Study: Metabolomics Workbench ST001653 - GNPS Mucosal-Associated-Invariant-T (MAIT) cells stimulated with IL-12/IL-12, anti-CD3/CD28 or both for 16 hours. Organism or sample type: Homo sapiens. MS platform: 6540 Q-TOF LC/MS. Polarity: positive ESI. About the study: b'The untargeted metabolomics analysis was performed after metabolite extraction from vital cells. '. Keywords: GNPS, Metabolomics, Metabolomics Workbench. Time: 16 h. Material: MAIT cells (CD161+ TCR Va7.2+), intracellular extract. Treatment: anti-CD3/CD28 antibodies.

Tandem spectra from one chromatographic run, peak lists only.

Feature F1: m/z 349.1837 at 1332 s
80.9479:8 82.9442:17 83.0858:31 129.9869:7 136.9292:9 141.9601:2 163.0814:10 218.1722:2 349.1827:100

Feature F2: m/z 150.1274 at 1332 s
68.9816:5 69.9155:2 94.0633:10 121.0867:23 122.0944:2 134.0939:7 134.1206:1 135.1010:18 135.1539:1 136.0747:2 150.1292:100

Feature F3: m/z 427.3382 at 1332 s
90.9778:29 121.1023:5 123.0792:12 134.0888:19 158.9630:5 163.1076:6 164.0826:7 165.0881:5 287.1962:10 324.3224:8 342.0771:5 345.2748:6 378.2164:8 427.3381:100

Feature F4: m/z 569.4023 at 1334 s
81.0707:2 87.0805:2 89.0599:6 101.0939:3 133.0823:2 145.1217:3 201.1260:2 208.1355:2 525.7176:2 543.6647:3 555.1359:2 560.8660:2 560.9468:3 569.4016:100

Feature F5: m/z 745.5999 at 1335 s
60.0520:7 73.0641:7 252.1559:9 281.1876:8 452.2844:9 544.2495:7 581.2722:6 605.5463:15 695.7516:6 704.1107:7 720.2010:7 725.1699:6 731.7066:11 745.5986:100

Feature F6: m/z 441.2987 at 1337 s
80.0224:13 83.0752:15 86.1032:17 90.9740:11 123.0053:18 146.9112:10 162.0244:10 184.1364:18 253.1322:22 283.2416:16 314.8447:23 315.1595:19 397.2032:13 441.2976:100

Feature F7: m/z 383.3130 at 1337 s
64.9779:19 82.9426:13 86.0946:10 142.1590:21 156.0411:12 177.1288:19 202.0215:14 215.0353:9 234.9223:13 268.2616:11 309.2553:10 315.9987:9 321.3192:6 383.3121:100

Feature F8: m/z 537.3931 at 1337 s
67.0156:8 74.0605:9 89.0599:9 235.1676:7 283.0427:10 371.2689:6 375.2405:7 385.8506:10 517.5135:12 519.3265:8 526.1223:10 527.0697:10 528.9170:8 537.3941:100

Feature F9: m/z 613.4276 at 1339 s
195.0972:5 227.1976:7 253.2864:5 259.1710:6 276.1913:6 296.1882:9 321.1925:5 537.3851:5 545.9429:5 564.1428:8 572.7565:5 599.5718:6 601.5761:12 613.4271:100

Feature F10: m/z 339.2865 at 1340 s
60.0434:100 89.0825:47 89.1251:6 123.0384:51 131.0000:74 131.0325:12 273.8950:11 286.3095:35 307.2244:50 308.1827:53 315.7307:100 339.2851:51

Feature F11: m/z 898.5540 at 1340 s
71.0872:8 107.0442:9 226.9481:15 306.8924:8 357.1533:10 628.8546:9 771.4854:9 830.5649:100 831.5662:44 832.5101:14 832.5778:24 875.9547:8 893.4122:8 898.5521:13

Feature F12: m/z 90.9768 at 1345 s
77.4857:100 77.5102:9 77.5241:10 87.8547:9

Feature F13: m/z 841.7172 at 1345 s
101.0583:12 133.0605:9 185.0778:9 265.1384:10 323.2234:6 362.9240:7 409.2477:10 607.4427:8 677.1594:10 776.5173:18 784.4814:11 795.5540:8 819.8290:7 841.7226:100

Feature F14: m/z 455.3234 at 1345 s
90.9754:100 146.1231:77 207.2121:38 209.1484:70 262.9221:63 275.7906:79 280.1556:41 315.1523:66 329.1691:57 383.2792:45 414.2604:49 419.3245:71 424.3247:45 425.2577:57

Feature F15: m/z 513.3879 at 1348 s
89.0598:24 90.9766:28 143.0156:16 145.1213:26 156.9940:19 158.9644:19 222.1604:27 279.1883:16 343.2538:19 378.7747:17 413.2992:17 441.7971:41 495.3832:35 513.3887:100

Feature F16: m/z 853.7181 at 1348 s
146.9784:11 365.1928:7 466.7809:7 765.3948:11 785.4853:7 786.8757:7 804.9783:10 808.2444:12 809.5214:7 819.9058:6 830.8423:9 831.8663:7 840.8392:9 853.7234:100

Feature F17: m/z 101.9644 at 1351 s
75.3312:12 77.0396:100 96.5308:9

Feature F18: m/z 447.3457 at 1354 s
69.0675:38 80.9473:28 90.9733:14 124.8950:34 125.0586:22 158.9641:13 176.9224:25 207.0953:12 219.1348:12 263.2004:27 282.8039:22 393.2416:16 407.2013:15 447.3461:100

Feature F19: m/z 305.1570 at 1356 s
90.9766:11 91.0143:1 91.0263:1 253.0041:3 277.8148:3 305.1570:100

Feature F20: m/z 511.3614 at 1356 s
80.9463:12 125.0590:14 159.1100:13 167.0682:12 199.0960:13 203.1628:13 254.9385:14 295.1875:21 307.2249:19 465.3665:13 482.3668:19 495.3810:18 505.7437:15 511.3644:100

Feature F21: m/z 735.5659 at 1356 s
69.0705:13 113.0588:11 133.0842:12 161.0154:11 184.0738:27 223.0942:13 244.1667:10 263.1632:14 303.1835:10 463.8982:12 467.2824:11 591.4525:10 687.4319:12 735.5759:100

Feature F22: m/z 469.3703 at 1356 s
71.0844:17 94.0369:14 98.1070:13 116.0516:11 137.0267:20 145.1203:10 170.1163:10 178.1646:8 310.2686:9 315.3269:9 318.7979:9 330.1751:14 355.2806:9 469.3718:100

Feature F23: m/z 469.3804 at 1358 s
80.9463:8 85.9953:4 90.9748:10 197.0375:9 315.1881:5 333.9567:8 334.9143:3 363.7871:2 363.9383:6 364.4055:4 429.2588:3 437.2926:11 466.0883:3 469.3873:100

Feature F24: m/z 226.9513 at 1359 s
68.0058:8 80.9483:57 87.9491:25 88.0299:9 90.9757:100 99.0800:36 99.1080:5 101.9651:72 101.9899:9 115.9458:10 119.0856:90 119.1295:5 167.8832:11 173.8003:4

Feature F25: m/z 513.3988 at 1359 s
128.1414:23 143.0168:35 180.1035:31 207.0144:22 237.1547:30 247.0242:27 324.2666:23 338.0610:18 394.2135:19 397.2543:22 410.8385:26 495.3832:20 505.0461:47 513.3955:100

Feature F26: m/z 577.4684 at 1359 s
101.0964:43 133.0854:67 147.1002:60 374.0130:66 374.8145:36 374.8676:42 400.1818:37 460.8557:38 494.3188:66 523.8198:73 561.8500:71 563.6058:49 566.8490:100 568.1342:58

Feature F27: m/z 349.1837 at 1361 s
71.0845:4 85.9975:16 86.0358:1 90.9733:2 161.0936:1 232.9708:7 233.0156:1 262.0383:2 284.2234:1 316.8043:1 320.2441:2 349.1823:100

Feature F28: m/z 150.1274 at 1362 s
66.0180:17 68.9828:30 125.8894:29 134.0969:44 134.1271:6 135.0880:28 135.1049:100 150.1250:74

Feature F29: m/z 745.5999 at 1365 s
275.1618:8 288.9208:11 310.1526:8 465.3161:9 528.2921:10 595.7285:8 609.4738:7 690.7090:8 710.8354:7 711.4374:12 718.0383:7 718.4495:11 740.9646:8 745.5950:100

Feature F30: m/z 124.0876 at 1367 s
83.9375:10 84.9595:100 97.9566:13 98.9614:32 124.0887:36

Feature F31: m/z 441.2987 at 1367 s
135.1157:42 179.1096:10 182.8933:38 204.0032:80 214.9140:31 240.9004:39 288.1509:13 309.7918:30 349.1614:23 397.1550:28 412.1519:28 419.9672:17 423.3048:7 441.2953:100

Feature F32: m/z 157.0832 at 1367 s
74.9290:100 88.0136:22 116.9757:46 133.9558:9 139.1105:5

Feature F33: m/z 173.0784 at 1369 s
90.9040:84 124.9645:60 125.0296:5 134.9239:7 146.0830:100 147.0838:37 147.1104:17

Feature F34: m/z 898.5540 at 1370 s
72.0877:12 226.9521:7 379.2393:17 396.1696:9 762.5883:8 762.7644:7 771.4926:22 774.4888:15 830.5658:100 831.5674:45 832.5826:14 856.9584:10 882.4656:7 898.5460:23

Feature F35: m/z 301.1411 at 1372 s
69.0682:40 102.0881:56 110.8859:36 123.0126:100 123.0541:5 172.9317:88 177.1322:9 215.2316:9 224.8462:24 226.9556:41 237.9166:5

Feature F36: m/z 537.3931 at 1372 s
90.9739:28 196.9833:21 226.9542:25 311.1773:18 314.9272:35 345.1496:36 423.2533:20 431.2963:19 450.9180:17 460.1460:43 475.2681:15 479.8217:35 517.0676:33 537.3882:100

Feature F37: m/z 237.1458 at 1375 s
82.9441:85 82.9838:7 149.8771:45 150.9363:94 152.9529:100 152.9769:16 198.8607:35

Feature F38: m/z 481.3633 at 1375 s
80.9478:99 220.9310:47 260.2589:16 290.7967:72 297.8339:21 301.8511:27 326.7364:45 332.8001:55 355.8473:17 363.8009:95 367.2909:16 387.8327:100 409.4158:43 414.8615:22

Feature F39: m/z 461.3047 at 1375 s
90.9776:47 216.9193:14 282.9016:33 284.9247:42 293.3012:22 320.9485:29 325.2148:64 336.7557:35 350.9820:12 398.7590:100 417.3159:15 427.2677:64 429.8250:18 461.3104:26

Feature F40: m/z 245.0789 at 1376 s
84.9601:100 84.9892:8 100.9300:25 105.8469:15 170.0748:40 170.8705:12 172.9346:40 181.9423:7 206.9538:18 213.1102:11 215.0509:50 215.1091:5

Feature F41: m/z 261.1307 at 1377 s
60.0435:11 84.9576:15 153.0405:6 155.8870:6 156.8884:8 156.9668:2 162.9072:18 188.9099:10 200.2017:4 200.8354:3 201.9053:3 202.2209:2 259.2382:2 261.1296:100

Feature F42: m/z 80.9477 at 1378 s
60.0210:16 65.9647:100 66.2264:27 66.2489:22 66.2618:24

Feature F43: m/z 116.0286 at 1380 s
60.9858:23 62.9814:44 67.9345:24 68.0071:28 68.0262:4 72.0793:100 72.9859:67 74.0209:30 76.9289:47 94.9762:38

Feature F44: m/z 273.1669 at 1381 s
99.9869:100 100.0314:5 156.1017:74 156.1599:5 169.0973:29 178.9944:18 239.9548:10 240.9345:13

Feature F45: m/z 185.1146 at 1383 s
84.9578:12 91.9798:17 96.9599:16 98.9612:100 99.9701:62 100.9597:28 101.9089:8 102.9665:18 104.9603:18

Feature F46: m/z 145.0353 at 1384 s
62.9291:88 62.9820:100 64.9273:37 64.9769:14 65.0364:34 67.0531:32 72.9358:21 79.0299:22 96.9594:13 103.9539:45 104.0086:51 105.9550:35 106.0029:11 113.9638:15

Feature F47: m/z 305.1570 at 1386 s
64.9902:2 83.0828:9 84.9583:13 182.9049:7 184.8916:3 203.8661:2 228.9306:2 228.9707:2 229.1821:1 245.8615:8 257.7334:1 261.2778:7 296.2493:3 305.1567:100

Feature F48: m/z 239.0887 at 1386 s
84.9589:16 93.0260:38 135.9181:53 148.0610:25 165.9043:63 172.8585:62 172.8972:7 172.9164:4 190.9332:100 190.9924:5 199.1268:15 210.8367:37 213.9464:6

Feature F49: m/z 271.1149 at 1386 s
67.9657:28 84.9576:100 84.9907:5 118.8606:16 122.0706:54 122.8750:63 139.0117:6 156.8877:31 169.9165:61 169.9554:8 271.1118:15

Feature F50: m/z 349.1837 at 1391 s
62.9810:9 136.0603:26 139.0938:3 178.0683:12 201.8832:28 226.8248:14 232.9648:4 269.8821:21 276.1358:4 278.8369:6 309.8096:12 340.7155:3 341.7064:14 349.1826:100

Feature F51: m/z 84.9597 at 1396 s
67.9344:26 84.9589:100

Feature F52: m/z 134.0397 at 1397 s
60.9864:100 62.9808:33 63.0034:45 64.9260:28 74.0229:46 75.0026:43 75.0269:55 75.0634:4 88.0125:18 88.0832:15 110.0085:24 122.0065:14

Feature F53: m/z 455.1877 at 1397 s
210.9982:31 248.0743:81 250.8431:16 274.0472:15 299.8157:94 299.9137:8 308.2261:6 384.7977:93 384.8541:14 393.8597:11 394.2615:22 428.2058:30 455.1831:100

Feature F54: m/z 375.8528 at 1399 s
157.1008:100 170.1511:89 216.0397:8 218.9563:45 218.9699:28 248.0733:34 271.1004:17 286.8093:35 296.7649:12 296.8226:30 311.2704:59 317.7664:71 318.8286:48 318.8827:67

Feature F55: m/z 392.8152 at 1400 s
86.1025:16 93.9720:51 177.0634:27 214.2746:21 269.1051:17 278.9228:22 282.1636:13 289.8135:43 300.0201:9 304.8092:27 306.3007:90 312.3678:15 327.2807:100 376.8085:31

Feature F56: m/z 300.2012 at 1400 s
140.8734:70 156.8873:35 164.8689:30 173.8686:85 176.0519:35 181.8558:90 199.8714:78 210.8830:100 211.8883:60 218.8824:42 224.8516:16 246.9027:43 270.0587:20 284.1069:42

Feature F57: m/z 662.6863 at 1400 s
85.0285:85 97.0275:24 97.0468:10 269.3057:21 339.9797:30 342.0261:42 566.1874:59 573.6933:49 575.6540:65 598.8932:100 605.6062:33 618.9108:44 623.1630:10 634.1895:12

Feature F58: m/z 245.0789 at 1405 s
68.0690:6 84.9600:88 86.0950:88 125.9235:71 125.9494:12 126.0626:7 128.1479:6 128.8711:100 155.8598:77 157.8912:73 157.9313:6 169.9554:12 177.0628:96 209.8777:13

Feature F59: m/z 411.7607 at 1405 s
137.9652:68 140.9849:37 202.8399:17 211.1186:13 254.7986:8 305.7629:21 324.2622:23 331.2745:38 345.3434:37 349.7633:100 350.1572:19 352.2635:30 353.0657:9 354.2149:8

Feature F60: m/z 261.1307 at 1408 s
72.9352:45 97.0685:19 113.9071:71 129.9023:25 137.0611:31 137.9643:22 156.8870:28 157.8769:26 157.8968:100 170.0216:19 192.8649:42 214.8609:26 221.8840:30 223.8280:43

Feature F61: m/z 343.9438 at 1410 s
85.0292:100 121.8892:30 136.0600:93 178.0735:31 179.0777:64 206.8230:96 228.9710:27 251.8328:30 252.0071:22 256.9254:78 257.8466:30 277.8323:35 293.1311:32 309.9597:45

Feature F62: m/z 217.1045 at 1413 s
79.9186:14 84.9577:35 97.9692:100 111.8737:24 112.0733:22 113.9048:27 114.9687:30 125.9231:30 127.8592:25 128.8711:68 129.8828:21 136.9296:55 177.9295:15 217.1071:27

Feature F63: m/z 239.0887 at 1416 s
72.9381:40 93.9742:30 117.9580:33 120.9512:13 125.0771:12 135.9056:45 137.9630:5 151.9186:23 153.0755:7 163.8397:49 167.9258:100 167.9814:6 169.9024:31 194.8551:33

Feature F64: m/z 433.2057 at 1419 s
83.0850:38 115.9589:47 136.0585:59 152.0565:35 155.0683:27 164.0573:35 219.8635:27 349.8561:25 355.2339:19 355.7415:18 381.2138:100 384.7748:59 394.0285:21 395.7607:35

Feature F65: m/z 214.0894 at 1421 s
77.0392:54 93.9732:10 96.9607:100 97.9629:21 100.9312:14 109.1375:5 114.9408:8 124.8964:27 126.9730:11 130.9414:13 140.9556:11 155.0668:18 199.0988:13 203.8362:16

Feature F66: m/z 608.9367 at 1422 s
62.9866:18 152.9335:18 188.1188:23 216.0884:94 301.3620:14 462.8722:32 522.6912:51 525.7120:19 529.7040:92 533.7541:65 542.1480:27 550.2949:100 592.6232:14 593.5834:31

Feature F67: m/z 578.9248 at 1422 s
223.7888:26 350.3306:10 418.7223:32 449.3565:4 468.7126:34 499.3114:90 499.3879:6 499.4207:5 522.6898:20 532.1243:100 535.6919:47 539.5681:49

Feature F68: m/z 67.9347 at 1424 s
60.0452:100

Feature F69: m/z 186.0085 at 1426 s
85.9447:13 96.9607:100 97.9686:5 100.9638:12 145.9320:5 146.9694:4

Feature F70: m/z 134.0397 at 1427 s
60.9851:26 72.9360:18 73.0440:5 75.0007:55 76.9959:25 86.0192:26 92.8983:22 92.9144:7 118.9211:100

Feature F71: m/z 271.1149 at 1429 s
102.9445:25 136.1708:16 140.9149:100 140.9658:5 170.9151:69 186.8990:24 213.9017:15 230.8878:52 230.9174:9 232.8266:27 235.8624:58 242.9714:18

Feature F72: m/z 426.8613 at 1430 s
183.8828:64 236.7695:18 304.7288:7 326.7970:100 326.8539:7 335.9379:19 338.2780:100 338.3692:6 358.7688:42 366.0068:8 381.0453:81 387.0402:11 408.7458:14 409.4635:26

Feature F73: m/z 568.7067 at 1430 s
178.0770:13 248.0759:9 322.8593:9 417.0166:7 433.4303:9 468.9092:25 486.1461:100 486.1902:16 495.4152:14 507.4127:15 510.6597:18 522.5800:15 527.6568:8 552.6632:10

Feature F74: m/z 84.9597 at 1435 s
60.9876:47 77.9424:67 77.9843:5 79.9431:100

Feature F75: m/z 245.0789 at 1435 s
76.9331:90 84.9592:67 93.9733:61 112.9569:45 136.0584:48 141.9179:90 141.9432:13 142.0618:21 176.8575:100 176.8915:11 177.0674:22 181.8751:36 185.0968:30 188.9026:51

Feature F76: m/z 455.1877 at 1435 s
102.9195:13 243.9492:100 270.9291:12 295.7893:22 312.8352:63 314.1170:15 318.2180:52 363.8469:31 363.8732:6 378.7361:54 398.7423:32 420.8120:48

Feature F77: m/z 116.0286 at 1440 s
61.9111:16 63.0024:35 63.0173:6 63.0309:9 71.9287:39 72.9359:100 72.9857:50 74.9335:16 75.0004:44 86.0191:38
